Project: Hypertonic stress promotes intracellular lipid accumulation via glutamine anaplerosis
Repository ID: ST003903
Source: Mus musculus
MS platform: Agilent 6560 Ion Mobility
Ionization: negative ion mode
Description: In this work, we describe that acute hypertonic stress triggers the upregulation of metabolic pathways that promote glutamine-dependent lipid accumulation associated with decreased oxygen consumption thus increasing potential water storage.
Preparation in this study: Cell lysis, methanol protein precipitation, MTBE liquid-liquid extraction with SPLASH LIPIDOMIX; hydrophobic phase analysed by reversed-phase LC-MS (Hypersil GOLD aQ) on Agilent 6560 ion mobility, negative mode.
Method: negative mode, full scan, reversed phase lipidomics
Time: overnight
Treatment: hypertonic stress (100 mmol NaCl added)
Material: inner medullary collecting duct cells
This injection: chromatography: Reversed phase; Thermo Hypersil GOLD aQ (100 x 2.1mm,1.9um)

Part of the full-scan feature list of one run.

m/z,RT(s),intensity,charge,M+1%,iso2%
913.0561,646,8.0e3,-,-,-
355.0128,647,1.5e4,-,-,-
445.0151,647,1.2e4,-,-,-
467.0158,647,1.2e4,-,-,-
611.0298,647,1.1e4,-,-,-
655.0344,647,1.0e4,-,-,-
292.9980,647,8.9e3,-,-,-
369.0324,647,8.8e3,-,-,-
515.0212,648,1.3e4,-,-,-
629.0310,648,1.2e4,-,-,-
335.0051,648,1.1e4,-,-,-
377.0084,648,1.1e4,-,-,-
697.0374,648,9.9e3,-,-,-
699.0379,648,9.2e3,-,-,-
259.0009,649,1.8e4,-,-,-
405.0142,649,1.5e4,-,-,-
305.0060,649,1.1e4,-,-,-
279.0026,649,1.0e4,-,-,-
295.0002,649,1.0e4,-,-,-
297.0024,649,9.8e3,-,-,-
216.9931,649,9.4e3,-,-,-
571.0221,649,8.8e3,-,-,-
235.0000,649,8.0e3,-,-,-
387.0152,650,1.3e4,-,-,-
336.9989,650,1.2e4,-,-,-
397.0132,650,1.2e4,-,-,-
727.0378,650,1.0e4,-,-,-
337.0270,650,1.0e4,-,-,-
271.0056,650,9.8e3,-,-,-
883.5243,650,9.0e3,-,-,-
471.0159,651,1.2e4,-,-,-
407.0119,651,1.1e4,-,-,-
593.0294,651,1.0e4,-,-,-
218.9878,651,9.4e3,-,-,-
265.0085,651,8.9e3,-,-,-
260.9972,651,7.6e3,-,-,-
898.5598,652,1.3e4,1,69,-
276.9967,652,1.3e4,-,-,-
431.0133,652,1.2e4,-,-,-
264.9910,652,1.1e4,-,-,-
162.9827,652,1.1e4,-,-,-
245.0003,652,1.0e4,-,-,-
459.0172,652,1.0e4,-,-,-
521.0216,652,9.4e3,-,-,-
239.0588,652,9.0e3,-,-,-
305.0207,652,8.9e3,-,-,-
307.0032,653,1.4e4,-,-,-
339.0070,653,1.4e4,-,-,-
369.0037,653,1.3e4,-,-,-
359.0031,653,1.3e4,-,-,-
176.9980,653,1.2e4,-,-,-
754.5027,653,1.2e4,1,56,-
247.0002,653,1.2e4,-,-,-
607.0306,653,1.1e4,-,-,-
581.0248,653,1.1e4,-,-,-
411.0129,653,1.1e4,-,-,-
266.9998,653,9.8e3,-,-,-
393.0123,653,9.6e3,-,-,-
194.9894,654,1.6e4,-,-,-
401.0095,654,1.4e4,-,-,-
304.9971,654,9.9e3,-,-,-
901.5421,654,9.6e3,-,-,-
319.0029,655,1.5e4,-,-,-
531.0211,655,1.2e4,-,-,-
465.0175,656,1.4e4,-,-,-
244.9849,656,9.8e3,-,-,-
154.9929,656,8.3e3,-,-,-
949.0593,656,7.6e3,-,-,-
383.0117,657,1.5e4,-,-,-
236.9975,657,1.5e4,-,-,-
242.9880,657,1.2e4,-,-,-
1173.7588,657,1.2e4,1,86,-
743.0408,657,9.9e3,-,-,-
701.0373,657,9.4e3,-,-,-
521.4927,657,9.0e3,-,-,-
415.0145,658,1.3e4,-,-,-
927.5358,658,1.3e4,1,58,-
324.9998,658,1.2e4,-,-,-
447.0183,658,1.2e4,-,-,-
349.0071,658,1.2e4,-,-,-
381.0087,658,1.2e4,-,-,-
299.0017,658,1.1e4,-,-,-
429.0149,658,1.1e4,-,-,-
305.0063,658,1.1e4,-,-,-
419.0140,658,1.1e4,-,-,-
321.0075,658,1.0e4,-,-,-
585.0277,658,1.0e4,-,-,-
375.0069,658,9.9e3,-,-,-
819.0474,658,9.0e3,-,-,-
846.5821,658,8.9e3,-,-,-
679.5318,658,8.8e3,-,-,-
369.0325,658,8.5e3,-,-,-
807.0482,658,8.5e3,-,-,-
761.5343,658,8.2e3,-,-,-
650.4034,659,1.6e4,1,45,-
680.4143,659,1.4e4,-,-,-
433.0142,659,1.4e4,-,-,-
483.0151,659,1.3e4,-,-,-
561.0269,659,1.2e4,-,-,-
477.0195,659,1.1e4,-,-,-
